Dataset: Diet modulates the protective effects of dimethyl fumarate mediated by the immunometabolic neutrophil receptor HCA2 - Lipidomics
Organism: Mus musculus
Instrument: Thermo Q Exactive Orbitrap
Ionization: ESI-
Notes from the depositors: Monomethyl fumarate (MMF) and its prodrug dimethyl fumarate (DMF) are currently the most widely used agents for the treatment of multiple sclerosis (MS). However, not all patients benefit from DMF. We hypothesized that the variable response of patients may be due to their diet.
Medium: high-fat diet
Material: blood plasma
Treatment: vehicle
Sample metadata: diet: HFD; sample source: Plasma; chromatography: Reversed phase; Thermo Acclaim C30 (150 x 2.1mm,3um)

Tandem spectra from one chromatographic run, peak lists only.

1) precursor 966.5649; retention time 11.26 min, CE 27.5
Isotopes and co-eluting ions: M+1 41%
91.9768|747
112.9871|999
254.8566|77
658.1197|96

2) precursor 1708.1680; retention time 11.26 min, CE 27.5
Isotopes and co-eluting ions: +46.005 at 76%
173.1856|560
210.2180|629
359.2389|886
522.1713|767
552.8541|962
782.0247|999

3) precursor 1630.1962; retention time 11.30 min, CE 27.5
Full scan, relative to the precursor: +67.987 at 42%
154.7473|93
164.0392|97
178.9917|111
182.3681|103
185.8864|124
260.3668|129
279.2336|999
281.8761|129
283.2641|310
298.4728|139
389.5898|126
470.2520|140
533.4083|191
569.7272|149
770.5759|281
999.6745|160
1103.7220|167
1362.9238|160

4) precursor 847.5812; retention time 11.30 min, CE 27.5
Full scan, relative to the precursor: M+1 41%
61.9883|999
91.9749|325
119.1005|74
221.7796|76
279.2322|125
560.7667|92

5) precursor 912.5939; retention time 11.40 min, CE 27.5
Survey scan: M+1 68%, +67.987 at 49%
85.8984|137
91.9732|620
127.0023|999
220.2662|189
274.8370|172
302.1735|190
694.6962|199

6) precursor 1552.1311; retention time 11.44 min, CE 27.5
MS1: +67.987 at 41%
140.0138|41
182.4235|30
235.3264|30
259.2448|77
268.9995|37
283.2642|414
283.2886|35
303.2333|999
303.2671|57
374.5858|38
480.3109|99
680.0517|44
766.5380|187
865.1495|43
1107.5792|45

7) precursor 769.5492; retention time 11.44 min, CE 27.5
91.9731|607
91.9790|516
96.1209|231
182.8540|272
260.2463|372
284.2678|772
285.2714|417
303.2326|637
304.2367|999
305.2399|729
306.2429|387
528.8473|284

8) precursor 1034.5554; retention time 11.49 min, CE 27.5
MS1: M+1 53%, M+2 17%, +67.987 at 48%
91.9746|130
112.9871|999
180.9744|72
185.0342|32
373.6547|35
707.2679|32

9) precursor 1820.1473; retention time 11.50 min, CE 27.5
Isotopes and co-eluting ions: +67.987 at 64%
144.7204|480
158.3262|432
170.6254|520
180.9730|802
188.1033|532
254.3895|621
283.8603|512
355.2890|757
369.4062|662
1143.0989|999

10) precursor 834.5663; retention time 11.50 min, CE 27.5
91.9717|69
91.9779|105
185.8340|35
259.2414|59
279.2334|80
280.2361|133
281.2389|83
283.2376|47
283.2668|357
285.2678|43
303.2334|999
327.2328|153
480.3108|100
621.3964|42
648.6182|39
703.0234|41
768.3052|45
823.2806|46

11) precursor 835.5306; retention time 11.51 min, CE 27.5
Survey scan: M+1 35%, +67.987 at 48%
91.9764|673
96.9293|144
102.9771|163
142.0049|140
192.2282|171
259.2426|167
283.2643|496
303.2330|999
304.2357|735
328.2326|154
370.9847|191
459.4337|170
797.6224|174

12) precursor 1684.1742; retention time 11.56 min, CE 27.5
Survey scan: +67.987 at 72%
128.8268|344
159.6390|445
163.8060|362
171.6395|427
172.4144|369
184.2770|417
202.8395|490
279.2338|999
295.7870|515
417.1625|623
1652.9822|718
1677.5417|714

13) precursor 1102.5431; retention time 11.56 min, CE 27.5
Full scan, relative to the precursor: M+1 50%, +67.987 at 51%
91.9757|207
93.9340|39
112.9871|999
180.9741|172
182.9664|46
221.8773|47
248.9615|64
541.7442|48

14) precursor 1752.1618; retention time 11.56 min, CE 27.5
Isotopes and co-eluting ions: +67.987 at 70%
134.4086|494
135.9229|445
138.3524|526
163.8680|570
166.9965|543
192.2122|774
303.6393|618
365.8178|737
374.8281|851
616.9011|858
903.4411|932
1022.3519|999

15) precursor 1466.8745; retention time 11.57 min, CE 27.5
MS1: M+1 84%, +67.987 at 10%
106.9379|545
117.9749|519
224.1757|618
306.0837|806
369.7643|590
694.2282|577
694.3531|611
899.5867|680
1016.0869|590
1193.2642|717
1231.6458|642
1466.8813|999

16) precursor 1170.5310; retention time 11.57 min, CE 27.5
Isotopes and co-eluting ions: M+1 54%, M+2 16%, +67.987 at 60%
91.9764|419
112.9870|999
180.9738|140
190.1848|92
248.9608|129
429.3729|102
486.4899|109
523.1675|100
599.7735|103

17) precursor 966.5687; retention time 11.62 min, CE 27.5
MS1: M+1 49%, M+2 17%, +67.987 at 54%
91.9762|125
112.9872|999
254.8879|33
492.5013|31
531.8315|34
533.6033|35
555.8218|32

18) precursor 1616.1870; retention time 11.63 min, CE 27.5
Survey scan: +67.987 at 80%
139.3302|119
159.8446|110
178.8714|125
238.6199|138
245.2032|153
279.2341|999
283.2639|265
296.1700|167
461.2815|163
495.9968|191
590.1587|171
610.1688|194
771.5601|321
1023.7482|219
1152.1558|240
1392.9187|233
1500.0884|245
1570.5833|241

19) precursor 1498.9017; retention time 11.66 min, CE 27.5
306.0831|618
1451.2056|586
1498.8832|999

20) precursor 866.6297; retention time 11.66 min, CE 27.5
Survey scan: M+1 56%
91.9731|61
331.2645|999
474.3336|31
492.3465|113
806.6067|73

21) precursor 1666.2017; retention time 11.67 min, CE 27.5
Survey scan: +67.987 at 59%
279.2328|999
280.2368|222
283.2658|813
284.2672|150
285.2602|145
290.4142|108
297.3272|106
329.2490|799
330.2520|140
376.4012|110
414.7977|105
536.0589|120
655.8198|130
770.5654|243
771.5743|161
820.5892|183
821.5981|153
972.1972|131

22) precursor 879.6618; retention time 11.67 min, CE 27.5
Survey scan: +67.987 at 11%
65.0303|51
78.9595|197
91.0752|63
91.9760|255
100.9403|48
168.0441|450
279.2345|62
280.2379|82
283.2648|95
329.2488|161
358.7743|52
382.6960|51
427.2184|49
637.8179|49
685.7971|68
819.6398|999

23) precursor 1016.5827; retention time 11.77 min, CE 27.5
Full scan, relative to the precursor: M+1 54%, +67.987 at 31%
91.9737|120
91.9799|47
112.9871|999
180.9740|31
532.3461|31
732.6763|47
833.6630|31
863.1280|35

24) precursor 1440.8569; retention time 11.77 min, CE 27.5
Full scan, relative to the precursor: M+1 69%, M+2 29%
306.0831|551
352.2947|237
832.4070|258
1133.7695|362
1440.8619|999

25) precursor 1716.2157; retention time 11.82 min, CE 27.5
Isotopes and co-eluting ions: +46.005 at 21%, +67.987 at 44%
168.0447|33
224.0683|35
283.2641|536
284.2677|73
285.2594|199
286.2627|36
329.2485|999
330.2520|212
508.3392|136
820.5868|310
821.5919|149
1380.1290|38
1411.5364|44
1438.9410|40
1587.9456|46

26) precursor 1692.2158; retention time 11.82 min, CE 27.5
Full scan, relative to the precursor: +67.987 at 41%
130.4429|37
257.4896|45
283.2642|769
284.2676|123
285.2594|124
305.2486|999
306.2530|170
329.2491|620
330.2532|161
330.8157|53
382.3824|62
508.3420|169
737.8728|61
796.5861|203
797.5920|134
820.5921|202
821.5908|179
1164.0179|77

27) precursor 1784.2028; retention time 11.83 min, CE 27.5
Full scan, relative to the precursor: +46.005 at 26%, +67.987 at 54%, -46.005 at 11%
143.1288|263
159.7625|229
213.2312|305
251.7329|299
283.2643|599
329.2492|999
425.3183|370
497.3152|413
820.5945|570

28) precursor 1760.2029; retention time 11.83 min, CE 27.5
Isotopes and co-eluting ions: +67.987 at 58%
155.2045|481
176.7188|519
305.2478|988
329.2487|884
539.9072|990
885.8829|999

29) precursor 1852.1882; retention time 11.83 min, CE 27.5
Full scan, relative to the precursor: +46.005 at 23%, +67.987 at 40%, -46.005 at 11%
168.9281|586
260.3659|734
376.4341|774
383.7001|796
452.4327|920
688.5957|999

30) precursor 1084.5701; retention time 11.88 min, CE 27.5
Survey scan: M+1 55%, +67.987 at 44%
91.9710|109
91.9775|327
112.9872|999
180.9746|92
351.2802|40
394.2822|50
486.8317|48
964.9661|53

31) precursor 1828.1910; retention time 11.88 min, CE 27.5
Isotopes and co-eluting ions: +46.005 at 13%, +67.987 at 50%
151.3880|470
255.0115|651
260.2184|520
464.4922|832
561.5980|963
584.7560|766
1053.2329|999

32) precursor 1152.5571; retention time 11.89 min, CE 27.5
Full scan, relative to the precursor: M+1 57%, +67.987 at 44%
91.9729|735
91.9792|236
112.9872|999
121.0969|138
208.8772|129
329.7001|141
405.4742|138
517.4803|151
704.5464|152
788.9120|168

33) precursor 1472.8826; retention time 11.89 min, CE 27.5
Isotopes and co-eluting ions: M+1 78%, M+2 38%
139.1194|535
140.0883|669
165.1849|664
211.0678|566
220.0646|594
264.8297|585
293.0496|550
306.0832|991
307.2841|522
349.1482|559
352.2022|573
362.9939|522
570.8893|700
712.6083|610
1062.0316|749
1472.8689|999

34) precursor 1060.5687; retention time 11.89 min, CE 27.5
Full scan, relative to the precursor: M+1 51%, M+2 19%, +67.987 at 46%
84.9982|84
89.0254|83
91.9751|482
107.9772|74
112.9870|999
555.0527|94

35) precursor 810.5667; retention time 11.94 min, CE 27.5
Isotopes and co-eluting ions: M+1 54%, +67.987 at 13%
91.9748|184
259.2437|126
279.2347|81
303.2334|999
324.2658|34
376.8983|44
405.2780|45
524.3373|51
795.5106|44

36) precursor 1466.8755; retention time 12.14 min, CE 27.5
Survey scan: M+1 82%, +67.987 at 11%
112.0746|263
158.0468|240
204.9672|258
223.1660|258
306.0827|999
483.4125|272
600.5607|266
1126.5439|388
1466.8682|552

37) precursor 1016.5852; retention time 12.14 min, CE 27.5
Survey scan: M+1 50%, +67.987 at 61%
91.9739|434
112.9872|999
138.9046|92
146.8098|101
363.1775|115
363.4133|98
448.9707|102
504.5476|110
639.8918|123

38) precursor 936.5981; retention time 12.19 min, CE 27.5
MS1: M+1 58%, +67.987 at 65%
91.9757|816
112.9870|999
116.8587|140
145.1012|151
195.2233|134
508.4824|140
655.0779|144
676.2096|198
725.5060|170

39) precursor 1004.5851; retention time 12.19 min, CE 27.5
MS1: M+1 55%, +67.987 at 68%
91.9723|152
91.9769|266
112.9873|999
160.1169|168
211.2101|186
263.9687|170
780.0817|226

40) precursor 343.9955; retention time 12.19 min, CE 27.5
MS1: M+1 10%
83.9349|248
91.9748|358
256.0171|356
300.0048|999
343.9956|635

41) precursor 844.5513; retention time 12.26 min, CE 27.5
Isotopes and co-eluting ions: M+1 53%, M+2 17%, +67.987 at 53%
91.9748|311
172.8515|85
279.2332|675
283.2408|383
293.2488|222
297.2808|283
327.2328|999
466.3312|353
776.5588|144

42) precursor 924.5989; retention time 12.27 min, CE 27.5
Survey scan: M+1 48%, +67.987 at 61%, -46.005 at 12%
91.9765|458
112.9872|999
444.0176|112
609.3184|108
842.5746|115

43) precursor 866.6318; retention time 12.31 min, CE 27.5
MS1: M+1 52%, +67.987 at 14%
91.9768|238
191.7925|75
221.7862|60
259.2446|85
303.2332|999
311.2614|70
331.2649|186
357.2811|224
363.1902|68
465.0138|83
520.3699|128
544.7828|83
556.5172|75

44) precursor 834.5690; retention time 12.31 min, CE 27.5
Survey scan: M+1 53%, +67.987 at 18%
91.9730|285
91.9795|150
131.0270|90
285.2595|304
329.2486|999
391.6561|89

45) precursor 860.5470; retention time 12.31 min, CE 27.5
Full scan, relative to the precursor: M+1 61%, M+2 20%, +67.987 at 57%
91.9768|999
102.0880|204
112.9874|262
283.2644|649
285.2575|318
329.2493|974
436.4766|238

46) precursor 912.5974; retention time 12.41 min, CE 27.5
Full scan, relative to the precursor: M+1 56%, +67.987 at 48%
91.9774|414
112.9872|999
209.2689|85
269.1241|87
283.2454|83
312.0031|79
365.9181|93

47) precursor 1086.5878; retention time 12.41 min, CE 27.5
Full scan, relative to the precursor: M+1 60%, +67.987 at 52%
91.9771|277
92.9829|74
112.9872|999
122.9495|93
180.9749|102
789.4675|103

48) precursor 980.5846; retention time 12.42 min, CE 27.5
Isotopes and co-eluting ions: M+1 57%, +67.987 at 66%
84.0034|137
91.9724|516
91.9788|329
92.0184|134
93.9356|135
112.9869|999
145.8971|142
277.1151|142
638.1694|159
858.6075|207

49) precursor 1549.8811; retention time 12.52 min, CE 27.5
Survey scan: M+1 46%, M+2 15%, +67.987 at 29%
113.3444|38
158.0474|125
161.8293|50
303.2330|70
306.0827|617
307.0874|134
310.0558|62
325.5154|56
328.0651|361
970.7296|140
971.7272|108
1032.9817|82
1174.8096|255
1274.9371|82
1480.8910|244
1481.8927|999

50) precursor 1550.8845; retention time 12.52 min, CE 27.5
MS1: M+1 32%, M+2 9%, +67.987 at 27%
149.9071|111
158.0466|160
229.0394|114
303.2322|221
306.0834|590
307.0857|237
315.6945|142
319.7822|128
328.0637|270
374.5911|135
472.9017|147
585.8331|153
971.7371|231
1174.4069|197
1174.8014|282
1175.8075|220
1481.8792|303
1482.9164|999

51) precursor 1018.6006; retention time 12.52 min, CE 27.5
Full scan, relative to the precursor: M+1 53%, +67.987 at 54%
91.9715|89
91.9777|158
112.9871|999
160.8908|48
450.2960|53

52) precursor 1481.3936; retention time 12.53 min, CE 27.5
113.0259|84
116.0367|60
119.0362|45
143.0361|62
154.0521|73
158.0470|214
161.0466|49
179.0572|45
186.0415|54
218.0677|77
262.0932|97
306.0834|999
307.0866|61
646.6166|71
970.7209|86
971.7216|41
1173.8014|188
1174.8026|100

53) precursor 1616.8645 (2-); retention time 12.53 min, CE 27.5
306.0839|230
328.0660|155
362.9113|71
380.5184|60
899.4426|74
1173.8035|130
1180.4993|87
1480.8964|999
1481.8884|111
1743.8010|95
1975.3256|98
1985.7379|109
2221.4114|89

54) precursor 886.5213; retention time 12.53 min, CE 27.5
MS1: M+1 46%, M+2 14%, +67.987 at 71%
75.9912|51
91.9741|238
192.0046|53
195.8542|63
259.2437|72
303.2334|999
464.3160|122
750.5491|196
797.3870|63

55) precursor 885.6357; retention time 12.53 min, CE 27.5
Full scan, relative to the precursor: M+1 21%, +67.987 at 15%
91.9753|999
111.0375|114
238.8790|105
283.2654|210
284.2685|213
303.2341|169
331.2658|219
332.2677|645
333.2715|351
812.3896|137

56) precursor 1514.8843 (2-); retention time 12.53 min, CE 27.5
214.9381|64
241.4854|83
306.0833|380
328.0656|171
638.0178|97
1173.8000|238
1256.5114|126
1480.8972|999
1481.8984|513
2460.5457|140
2663.9746|144

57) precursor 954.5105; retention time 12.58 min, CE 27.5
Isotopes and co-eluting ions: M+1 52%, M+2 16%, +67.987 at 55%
67.9968|117
91.9752|749
112.9867|175
190.9749|167
236.0049|153
241.1958|167
261.1329|127
303.2344|999
317.2979|143
347.0336|153
472.1914|140
750.5501|238
812.7203|145
836.9915|153
849.0332|138

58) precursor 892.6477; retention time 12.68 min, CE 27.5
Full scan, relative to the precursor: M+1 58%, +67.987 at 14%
91.9725|154
91.9789|84
93.8880|53
259.2433|102
303.2330|999
377.8923|48
528.3872|62
546.3949|179
568.8358|57
832.6266|135

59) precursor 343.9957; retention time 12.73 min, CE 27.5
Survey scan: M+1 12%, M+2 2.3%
66.9929|119
91.9713|255
91.9774|999
154.8716|152
200.7709|167
227.9825|242
256.0167|356
293.2324|159
300.0059|575
343.9966|218

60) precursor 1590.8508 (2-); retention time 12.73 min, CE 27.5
255.8218|37
306.0822|210
328.0655|147
404.8001|34
423.4474|41
455.9150|41
615.3346|41
648.4968|44
769.6250|69
931.5461|50
1147.7849|162
1264.7776|53
1295.7803|91
1454.8743|999
1455.8894|171
1498.8359|88
1509.9559|55
1747.7843|49

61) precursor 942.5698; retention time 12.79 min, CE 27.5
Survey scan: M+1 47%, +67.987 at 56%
91.9747|372
112.9871|999
291.2554|71
339.1910|93
507.9609|74
662.2398|77
766.4136|76

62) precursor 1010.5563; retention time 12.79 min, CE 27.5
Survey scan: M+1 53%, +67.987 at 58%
80.0833|88
91.9768|592
112.9873|999
218.8857|129
282.3375|117
329.3535|116
405.9760|125
514.7283|126
536.2482|153

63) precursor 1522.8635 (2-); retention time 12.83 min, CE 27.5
306.0831|222
328.0665|135
782.6561|36
944.7109|53
1147.7815|180
1454.8738|999
2029.0775|37
2792.4365|48

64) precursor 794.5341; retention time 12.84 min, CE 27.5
91.9714|85
91.9776|142
279.2329|999
283.2648|460
331.2647|762
461.4421|48
464.3156|95
499.9047|50
618.2543|44
754.3425|43
774.4390|44
782.3980|45

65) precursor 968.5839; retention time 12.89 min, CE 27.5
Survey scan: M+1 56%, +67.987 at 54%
91.9756|139
112.9871|999

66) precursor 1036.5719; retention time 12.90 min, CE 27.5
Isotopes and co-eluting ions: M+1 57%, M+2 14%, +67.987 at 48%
71.9772|31
91.9755|161
112.9871|999
126.1521|33
180.9744|61
329.8072|42
341.1323|41
465.3487|37
604.8614|42

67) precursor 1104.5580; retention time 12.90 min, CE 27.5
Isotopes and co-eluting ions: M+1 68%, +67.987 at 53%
91.9768|286
112.9871|999
180.9735|102
248.9613|88
291.0992|64
470.8695|76
600.4929|65
612.5020|70

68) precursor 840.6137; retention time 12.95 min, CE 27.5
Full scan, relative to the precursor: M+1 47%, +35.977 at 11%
91.9742|651
131.9204|159
212.9980|145
214.1008|125
274.0950|143
281.2489|420
283.2655|287
303.2328|999
469.4315|133
608.3419|140
621.5735|169
666.0560|154

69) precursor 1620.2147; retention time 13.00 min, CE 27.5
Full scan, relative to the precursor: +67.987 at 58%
168.0438|34
228.2298|33
249.5876|30
281.2487|999
282.0546|30
283.2643|288
398.4644|36
407.6106|38
508.3403|74
621.3426|37
638.2148|39
668.9988|43
738.8635|37
772.5875|390
869.5281|41
1084.0475|41

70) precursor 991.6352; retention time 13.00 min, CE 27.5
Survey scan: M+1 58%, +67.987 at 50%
91.9745|149
112.9872|999
180.9741|49
255.1236|35
550.8734|32
795.6384|171
804.3234|34

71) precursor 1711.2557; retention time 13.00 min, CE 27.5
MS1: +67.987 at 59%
119.3663|71
129.2103|67
168.0443|104
170.3752|75
175.8336|73
213.3449|89
215.1495|86
795.6378|999
1087.2217|134

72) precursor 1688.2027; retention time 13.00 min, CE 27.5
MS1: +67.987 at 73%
220.3089|384
248.5464|466
254.3398|451
281.2478|999
283.2639|637
404.0047|538
428.6070|587
825.0478|745

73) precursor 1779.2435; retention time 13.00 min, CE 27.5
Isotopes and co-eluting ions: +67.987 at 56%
123.2553|239
127.8925|238
156.7922|308
241.9307|383
249.2215|360
391.1057|414
427.0665|470
795.6389|999
796.6519|698

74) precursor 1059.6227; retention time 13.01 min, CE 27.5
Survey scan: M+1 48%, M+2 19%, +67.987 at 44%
79.0452|54
91.9773|257
112.9871|999
122.9126|65
150.1817|69
222.2311|63
319.2195|63
402.1378|57
443.0737|64
470.4442|66
573.8090|63
702.3306|71
832.2577|74
